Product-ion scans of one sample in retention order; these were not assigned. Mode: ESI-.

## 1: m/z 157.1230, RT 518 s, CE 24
57.9744 62
59.0124 76
85.0648 26
89.0229 37
98.9376 46
99.9246 29
100.9326 282
113.0959 59
113.9252 197
115.9197 999
116.9272 69
157.1228 524

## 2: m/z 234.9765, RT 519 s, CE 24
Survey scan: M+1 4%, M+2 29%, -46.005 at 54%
59.0125 999
104.9352 33
131.9882 39
157.1930 38
191.9836 41
207.9522 65
233.1538 50

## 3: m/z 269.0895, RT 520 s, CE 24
55.0433 70
59.0126 535
87.9147 79
171.0825 92
267.2336 999

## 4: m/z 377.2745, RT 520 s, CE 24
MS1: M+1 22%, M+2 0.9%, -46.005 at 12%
58.0308 958
61.9869 739
121.9439 922
136.8671 999

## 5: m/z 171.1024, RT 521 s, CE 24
59.0125 90
61.9871 130
89.0234 125
92.0748 104
127.0751 108
127.1122 315
168.9883 92
169.1225 89
171.1022 999

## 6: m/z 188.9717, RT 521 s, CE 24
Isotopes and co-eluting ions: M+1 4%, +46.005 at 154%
59.0126 187
61.9870 295
121.0292 170
159.0138 197
160.9762 999
187.1348 133

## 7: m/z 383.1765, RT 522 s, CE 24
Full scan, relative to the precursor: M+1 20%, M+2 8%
59.0125 999
92.0731 198
96.0577 128
184.8651 125
323.1537 446
325.1872 179

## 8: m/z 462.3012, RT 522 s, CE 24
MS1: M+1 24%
59.0125 999
61.9872 259
196.0373 545
247.1937 309
302.0843 302
462.2983 892

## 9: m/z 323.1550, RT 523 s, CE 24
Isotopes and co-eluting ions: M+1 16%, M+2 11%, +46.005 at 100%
55.9656 277
79.9626 331
101.0574 383
138.0485 322
138.9346 394
160.1192 447
191.0581 469
323.1546 999

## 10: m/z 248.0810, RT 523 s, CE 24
50.8980 159
60.8670 151
84.4906 161
120.4672 182
141.2193 203
237.0514 227
248.0808 999

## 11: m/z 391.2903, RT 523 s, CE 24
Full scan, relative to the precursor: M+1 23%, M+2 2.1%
59.0125 999
331.2677 25

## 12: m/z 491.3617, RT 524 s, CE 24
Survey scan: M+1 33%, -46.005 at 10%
72.2561 868
73.1381 746
75.1614 758
104.2847 799
124.5851 739
164.3577 838
220.6907 873
285.8737 999

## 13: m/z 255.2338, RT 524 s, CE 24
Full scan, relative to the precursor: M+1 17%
253.2180 25
255.2334 999

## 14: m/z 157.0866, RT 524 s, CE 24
57.9743 97
59.0125 57
89.0230 32
98.9379 66
99.9243 30
100.9325 282
113.0960 28
113.9252 256
115.9197 999
116.9272 40
157.0864 195

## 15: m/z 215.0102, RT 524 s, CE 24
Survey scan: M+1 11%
61.9869 217
154.9469 116
197.9925 144
213.0153 91
213.1500 277
213.1856 999
215.0096 624

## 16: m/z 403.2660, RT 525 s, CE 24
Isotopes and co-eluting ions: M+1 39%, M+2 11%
92.0773 107
256.2677 103
269.0359 156
403.2657 999

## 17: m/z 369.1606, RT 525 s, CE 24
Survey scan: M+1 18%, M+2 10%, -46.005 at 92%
58.9739 509
61.9827 461
61.9868 526
68.9505 524
178.9191 705
218.8722 708
311.1685 999
346.6507 693

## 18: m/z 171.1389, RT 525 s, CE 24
59.0124 89
61.9870 136
89.0232 163
125.8912 145
127.1118 382
153.0553 104
154.9467 203
168.9892 127
171.1384 999

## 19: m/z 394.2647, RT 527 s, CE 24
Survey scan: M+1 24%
59.0125 999
60.0160 83
61.9872 339
92.0737 116
256.0809 73
289.1073 81
311.1697 115
325.1852 168

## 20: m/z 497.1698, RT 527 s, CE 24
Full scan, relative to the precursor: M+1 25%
61.9870 473
84.9932 404
86.8657 352
102.8495 406
123.0177 416
343.7715 416
454.0248 470
497.1675 999

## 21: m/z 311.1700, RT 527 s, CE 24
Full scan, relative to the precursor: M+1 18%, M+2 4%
66.9403 8
92.0756 12
183.0119 20
311.1697 999

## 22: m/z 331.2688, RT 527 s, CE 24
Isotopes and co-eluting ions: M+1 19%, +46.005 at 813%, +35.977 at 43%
55.6727 153
58.7866 139
61.6151 160
85.6505 200
140.4867 183
165.2537 182
196.4513 182
198.3158 185
216.5526 171
218.8957 168
219.9313 176
331.2689 999

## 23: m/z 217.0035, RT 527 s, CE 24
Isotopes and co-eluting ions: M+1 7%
59.0126 999
61.9870 414
89.9692 146
171.8843 431
174.9921 701
215.0095 456
215.0508 169
217.0032 611

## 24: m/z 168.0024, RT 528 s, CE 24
61.9871 756
83.0238 999
83.9261 118
125.0965 131
127.0581 120

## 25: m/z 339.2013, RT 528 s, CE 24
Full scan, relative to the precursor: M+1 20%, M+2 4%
61.9869 14
92.0739 22
95.1272 10
163.1119 20
183.0125 14
192.9794 13
322.1853 14
339.2006 999

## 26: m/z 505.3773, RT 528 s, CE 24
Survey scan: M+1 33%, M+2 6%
59.0126 999
61.9869 94
126.8754 104
139.9791 100
141.8675 106
157.0939 108
168.1742 101

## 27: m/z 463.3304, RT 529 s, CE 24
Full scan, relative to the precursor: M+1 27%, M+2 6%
59.0124 999
61.9870 703
92.0730 225
202.0245 182
351.7318 172

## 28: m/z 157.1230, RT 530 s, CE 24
57.9744 61
59.0124 64
89.0230 52
98.9378 71
99.9241 29
100.9325 332
113.0959 39
113.9252 225
115.9197 999
116.9272 53
141.8495 22
154.9464 26
157.1228 597

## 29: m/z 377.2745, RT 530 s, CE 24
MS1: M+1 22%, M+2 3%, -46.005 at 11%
66.9896 776
192.0706 923
305.8803 999
366.8733 874

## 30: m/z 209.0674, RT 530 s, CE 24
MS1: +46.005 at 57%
59.0126 151
61.9872 201
62.0429 151
75.9716 154
76.9686 173
177.8598 205
180.8132 159
191.0562 319
209.0671 999

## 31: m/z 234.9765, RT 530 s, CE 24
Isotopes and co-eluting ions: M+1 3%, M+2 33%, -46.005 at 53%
53.0427 37
58.9764 37
59.0125 999
59.0626 41
61.9392 35
61.9870 56
123.1336 41
191.9840 131

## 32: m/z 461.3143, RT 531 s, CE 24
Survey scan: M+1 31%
59.0125 999
92.0767 212
252.7867 137
255.2341 296
459.3229 198

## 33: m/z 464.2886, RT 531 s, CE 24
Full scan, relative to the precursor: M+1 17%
59.0124 454
61.9871 999
73.8921 110
82.0148 85
92.0731 140
130.8768 102
378.9126 122

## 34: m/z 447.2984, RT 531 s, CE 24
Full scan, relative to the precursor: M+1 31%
52.9700 691
62.3683 746
63.6541 689
145.6532 912
237.7066 901
288.6377 908
337.4824 881
410.7415 999

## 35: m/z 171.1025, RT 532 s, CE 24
52.9280 101
58.0124 93
59.0125 146
61.9870 111
71.0490 140
89.0231 122
100.9126 105
127.0753 158
127.1121 278
153.0917 143
154.9466 139
168.8365 98
168.9893 141
169.1231 118
171.1026 999

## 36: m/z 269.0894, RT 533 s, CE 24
59.0125 490
61.9869 91
66.9459 59
209.0663 88
267.2336 999

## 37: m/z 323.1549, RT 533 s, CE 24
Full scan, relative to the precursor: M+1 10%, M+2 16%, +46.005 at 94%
52.5513 275
82.5563 301
88.6615 305
110.7536 331
207.8967 371
323.1557 999

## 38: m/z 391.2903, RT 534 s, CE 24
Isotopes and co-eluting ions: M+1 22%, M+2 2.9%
59.0125 999

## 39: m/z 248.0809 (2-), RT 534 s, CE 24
54.4891 126
61.9869 292
63.2071 129
75.8870 168
78.4307 144
87.8549 194
248.0802 999

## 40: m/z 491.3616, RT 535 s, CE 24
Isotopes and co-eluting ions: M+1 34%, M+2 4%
54.0574 643
61.0403 623
79.9680 678
142.8289 944
169.9435 880
214.7950 877
334.0511 777
357.7706 935
452.7724 999

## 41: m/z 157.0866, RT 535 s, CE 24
57.9744 35
59.0125 42
89.0232 29
98.9379 72
99.9246 27
100.9324 288
113.0957 39
113.9253 190
115.9196 999
116.9272 35
137.8590 21
157.0868 142

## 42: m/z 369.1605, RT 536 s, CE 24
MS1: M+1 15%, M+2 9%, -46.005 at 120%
52.8973 691
64.0894 761
97.8883 999
113.0859 926
176.7926 926

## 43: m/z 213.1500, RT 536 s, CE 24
52.9233 140
59.0126 283
61.9870 308
168.9889 359
208.7653 168
213.1506 999

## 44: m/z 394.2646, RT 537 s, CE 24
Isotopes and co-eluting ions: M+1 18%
55.9287 49
59.0126 999
60.0159 74
61.9871 292
141.1648 55
162.0135 55
181.0023 61
278.8913 63
279.6974 63
291.1011 64
311.1704 132
325.1852 126

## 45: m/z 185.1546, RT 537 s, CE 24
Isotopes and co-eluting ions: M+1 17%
61.9869 169
100.9325 170
115.9194 204
118.1104 102
141.1273 160
183.1384 140
185.1545 999

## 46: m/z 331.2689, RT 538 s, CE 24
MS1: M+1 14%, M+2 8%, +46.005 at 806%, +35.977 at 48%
52.8949 200
61.9869 225
223.1055 318
276.8042 256
276.9764 270
331.2688 999

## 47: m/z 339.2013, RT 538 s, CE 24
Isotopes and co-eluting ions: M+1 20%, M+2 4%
61.9869 20
72.0210 13
86.1034 13
98.0207 12
163.1127 13
277.0066 13
339.2008 999

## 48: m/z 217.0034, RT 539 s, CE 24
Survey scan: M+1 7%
59.0125 999
61.9869 389
70.9258 118
92.0725 166
94.9481 141
114.0152 117
116.1508 142
127.9927 144
160.1259 146
163.7939 127
171.8848 599
174.9919 331
215.0101 284
217.0025 297

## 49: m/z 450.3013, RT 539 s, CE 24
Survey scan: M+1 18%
54.8919 300
84.0116 416
197.9903 347
202.8505 413
325.0892 387
450.2992 999

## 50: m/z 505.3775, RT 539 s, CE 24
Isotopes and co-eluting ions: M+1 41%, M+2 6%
53.7804 89
59.0126 999
144.7336 122
169.8877 123
186.4705 114
237.5963 114

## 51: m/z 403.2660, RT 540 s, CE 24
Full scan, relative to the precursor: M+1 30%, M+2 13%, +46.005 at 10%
61.9869 223
76.9747 172
136.0367 196
148.1672 165
255.2293 200
403.2673 999

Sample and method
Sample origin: Homo sapiens
MS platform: Thermo Q Exactive Orbitrap
Strain: THP1
Material: cultured cells
Genotype: IFITM3 overexpression
This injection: chromatography: Reversed phase; ACQUITY UPLC HSS T3 (150 x 2.1mm,1.8um); group: THP1 Oe-IFITM3
Title: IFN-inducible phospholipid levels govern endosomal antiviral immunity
